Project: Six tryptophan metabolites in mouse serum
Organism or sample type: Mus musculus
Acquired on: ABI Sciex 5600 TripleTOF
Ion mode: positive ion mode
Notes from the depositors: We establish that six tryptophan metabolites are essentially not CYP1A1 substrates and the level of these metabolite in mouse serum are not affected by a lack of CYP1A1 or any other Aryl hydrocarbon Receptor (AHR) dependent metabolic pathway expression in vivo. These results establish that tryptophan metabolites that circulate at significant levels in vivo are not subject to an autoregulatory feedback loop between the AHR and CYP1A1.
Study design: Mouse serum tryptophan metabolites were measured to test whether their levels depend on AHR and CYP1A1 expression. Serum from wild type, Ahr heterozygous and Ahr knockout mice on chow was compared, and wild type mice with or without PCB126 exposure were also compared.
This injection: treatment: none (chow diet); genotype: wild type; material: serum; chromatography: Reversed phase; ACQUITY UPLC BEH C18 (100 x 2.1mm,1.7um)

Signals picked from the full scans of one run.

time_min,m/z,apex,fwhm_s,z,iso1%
7.64,509.2309,6.5e3,13,-,-
7.64,185.1142,4.9e3,13,-,-
7.64,277.1012,2.9e3,13,-,-
7.64,531.2135,1.8e3,18,-,-
7.69,255.1195,6.6e4,18,1,12
7.69,327.0749,3.3e3,13,1,23
7.69,987.9763,2.1e3,8,-,-
7.77,313.1616,1.0e4,8,-,-
7.77,273.1694,5.3e3,8,-,-
7.86,195.0988,4.3e3,13,-,-
7.90,977.2408,1.1e4,8,2,86
7.90,982.9876,5.9e3,8,-,-
7.90,982.7372,5.4e3,8,2,83
7.90,977.9943,4.9e3,8,-,-
8.20,54.0085,7.1e3,295,-,-
8.25,195.0986,1.6e3,8,-,-
8.29,267.1198,2.5e3,13,1,12
8.33,237.1094,5.4e3,10,-,-
8.68,292.2116,3.0e3,10,-,-
8.68,341.0914,2.5e3,13,-,-
8.72,229.1429,2.8e5,10,1,17
8.72,269.1356,2.8e5,10,1,17
8.72,247.1535,3.8e4,10,1,14
8.72,537.2635,2.8e4,10,1,29
8.72,546.2109,2.8e4,10,1,54
8.72,531.2462,1.5e4,18,1,23
8.72,502.1847,1.5e4,13,-,-
8.72,171.1009,1.4e4,8,-,-
8.72,185.1163,8.5e3,10,-,-
8.72,515.2789,8.1e3,10,-,-
8.72,125.0952,6.8e3,16,-,-
8.72,291.1177,5.5e3,18,-,-
8.72,139.1114,3.3e3,10,-,-
8.72,331.2057,3.0e3,8,-,-
8.72,225.1087,2.9e3,8,-,-
8.72,285.1065,2.7e3,10,-,-
8.72,550.2223,2.6e3,13,-,-
8.72,211.1328,2.6e3,16,-,-
8.72,544.2146,2.3e3,16,-,-
8.72,153.0898,1.6e3,13,-,-
8.72,233.5410,1.5e3,18,-,-
8.76,301.0711,2.1e3,23,-,-
8.85,303.0732,1.7e3,18,-,-
8.89,300.0656,5.2e3,21,-,-
9.07,355.1361,3.2e3,10,-,-
9.24,516.2971,1.5e3,23,1,43
9.33,281.1349,1.5e3,13,-,-
9.41,854.0888,2.1e3,13,-,-
9.41,853.9647,2.0e3,13,-,-
9.41,853.8405,1.8e3,13,-,-
9.41,854.2136,1.7e3,13,-,-
9.41,975.9582,1.5e3,10,-,-
9.41,759.1910,1.5e3,13,3,73
9.41,975.8157,1.5e3,13,-,-
9.50,480.2758,3.4e3,21,1,30
9.50,498.2865,1.5e3,10,1,35
9.71,283.1510,9.8e4,10,1,14
9.71,243.1585,3.3e4,10,1,12
9.71,565.2932,2.8e3,10,-,-
9.71,262.1724,2.7e3,10,-,-
9.71,314.0807,2.7e3,8,1,30
9.71,305.1335,2.1e3,21,-,-
9.71,306.2264,1.8e3,8,1,16
9.71,355.1067,1.5e3,10,-,-
9.76,263.1248,1.5e3,10,-,-
9.84,327.1771,1.8e4,16,1,18
9.84,287.1849,6.2e3,18,-,-
9.89,199.1324,3.9e4,8,-,-
9.89,153.1266,9.7e3,8,-,-
9.89,311.0808,5.2e3,8,-,-
9.89,530.2149,2.8e3,13,-,-
9.89,181.1217,2.3e3,10,-,-
10.02,225.1089,4.3e3,8,-,-
10.02,185.1160,1.8e3,10,1,12
10.10,213.1091,6.0e3,10,1,10
10.23,930.2646,6.4e3,8,-,-
10.23,930.3652,6.4e3,8,-,-
10.23,930.1642,6.4e3,8,-,-
10.23,930.4671,5.6e3,8,-,-
10.23,845.8780,4.0e3,8,-,-
10.23,845.7863,3.5e3,8,-,-
10.23,845.9683,3.5e3,8,-,-
10.23,845.6941,3.4e3,8,-,-
10.23,929.9627,2.7e3,8,-,-
10.23,930.0645,2.7e3,8,-,-
10.23,846.0610,2.7e3,8,-,-
10.23,930.7679,1.9e3,8,-,-
10.23,972.1395,1.6e3,13,3,95
10.23,233.1146,1.5e3,10,-,-
10.28,383.1672,4.2e3,8,-,-
10.32,383.2030,1.6e3,13,-,-
10.40,266.1720,5.1e3,13,-,-
10.40,295.1510,2.3e3,16,-,-
10.45,988.3679,1.7e3,10,-,-
10.49,970.4723,1.8e4,10,-,-
10.49,970.3613,1.6e4,10,3,93
10.49,970.2487,1.6e4,10,3,100
10.49,970.8059,1.2e4,10,-,-
10.49,970.1380,5.6e3,13,1,64
10.49,873.5284,4.3e3,13,-,-
10.49,873.6263,4.1e3,10,-,-
10.49,873.4252,3.7e3,10,-,-
10.49,972.6919,3.3e3,10,3,121
10.49,873.3266,3.0e3,10,2,72
10.49,970.0280,2.8e3,10,-,-
10.49,969.9142,2.4e3,13,-,-
10.49,873.2265,2.2e3,10,2,148
10.49,972.5814,1.8e3,10,3,218
10.49,975.1383,1.5e3,10,-,-
10.62,968.5824,1.6e4,8,-,-
10.62,968.4717,1.2e4,8,3,93
10.62,968.9163,8.7e3,8,-,-
10.62,968.1354,3.9e3,8,-,-
10.62,971.2508,2.5e3,16,-,-
10.62,971.3615,2.3e3,13,-,-
10.66,968.3622,8.2e3,8,3,178
10.66,383.1671,4.9e3,13,1,19
10.66,427.1923,2.4e3,8,-,-
10.75,297.1661,2.1e5,8,1,21
10.75,257.1741,1.0e5,8,1,19
10.75,275.1847,9.6e4,8,-,-
10.75,593.3249,1.6e4,13,-,-
10.75,171.1006,5.6e3,8,-,-
10.75,239.1636,2.4e3,8,-,-
10.75,313.1379,2.1e3,10,-,-
10.79,328.0956,5.1e3,8,-,-
10.79,320.2425,3.8e3,8,-,-
10.79,369.1223,2.8e3,10,-,-
10.79,331.1046,1.5e3,10,-,-
10.97,297.1667,5.0e4,13,-,-
10.97,257.1744,2.2e4,13,1,19
10.97,982.1387,5.4e3,10,-,-
10.97,982.0254,4.7e3,8,-,-
10.97,982.2502,4.3e3,10,-,-
11.01,277.1882,8.9e3,8,-,-
11.01,213.1483,6.5e3,13,-,-
11.01,253.1407,4.2e3,16,-,-
11.01,462.2651,1.9e3,10,-,-
11.01,480.2760,1.5e3,13,1,42
11.05,498.2869,1.6e3,16,1,31
11.10,355.2620,3.9e3,10,-,-
11.10,516.2961,1.5e3,13,1,34
11.14,373.2728,1.1e4,10,1,28
11.14,391.2834,2.3e3,8,1,31
11.18,229.1430,1.5e3,10,-,-
11.22,375.2003,3.1e3,13,1,24
11.27,397.1823,1.3e4,16,1,16
11.35,239.1252,3.5e3,8,-,-
11.35,199.1325,1.5e3,8,-,-
11.48,389.2671,3.0e3,8,-,-
11.53,391.2831,1.9e4,8,1,29
11.53,373.2729,1.4e4,8,1,29
11.53,431.2754,1.0e4,8,1,33
11.53,355.2620,4.7e3,8,-,-
11.57,397.1823,1.4e4,8,-,-
11.57,257.1743,2.8e3,10,-,-
11.61,339.1771,3.6e3,10,-,-
11.70,250.1772,8.0e3,10,1,13
11.70,228.1953,6.9e3,10,1,14
11.79,311.1825,5.0e4,10,1,14
11.79,411.1978,1.8e4,8,-,-
11.79,271.1899,1.6e4,10,1,17
11.79,289.2006,1.3e4,10,1,16
11.79,389.2170,5.5e3,8,-,-
11.79,407.2781,2.2e3,16,-,-
11.79,229.1431,1.9e3,10,-,-
11.79,342.1120,1.6e3,16,-,-
11.96,311.1822,1.2e4,13,-,-
11.96,271.1897,5.5e3,13,-,-
12.00,411.1977,1.0e5,8,1,33
12.00,389.2164,5.6e4,8,-,-
12.00,371.2061,6.5e3,10,-,-
12.00,227.1639,4.3e3,8,-,-
12.00,406.2424,4.0e3,8,-,-
12.00,483.2553,3.7e3,10,-,-
12.00,443.2621,1.7e3,21,-,-
12.04,257.1743,8.2e3,8,-,-
12.04,275.1843,1.7e3,8,-,-
12.09,407.2777,6.2e3,8,-,-
12.13,512.3316,1.9e3,13,1,25
12.17,457.3290,4.6e3,10,1,28
12.26,353.1917,2.1e4,8,-,-
12.26,309.1295,3.2e3,10,-,-
12.35,425.2126,1.8e5,8,1,20
12.35,403.2314,1.0e5,8,1,20
12.35,373.2729,3.5e4,8,1,30
12.35,355.2624,2.5e4,8,-,-
12.35,385.2212,1.9e4,8,-,-
12.35,420.2575,9.3e3,8,1,23
12.35,257.1741,7.2e3,8,-,-
12.35,456.1422,4.7e3,8,-,-
12.35,448.2892,3.8e3,8,-,-
12.35,391.2826,3.6e3,8,-,-
12.35,426.3218,3.1e3,8,-,-
12.35,397.1826,2.9e3,16,1,19
12.35,461.1464,2.5e3,8,-,-
12.39,441.2073,2.4e3,16,-,-
12.48,325.1976,6.1e4,10,1,15
12.48,285.2053,2.7e4,10,1,18
12.48,303.2160,1.5e4,13,-,-
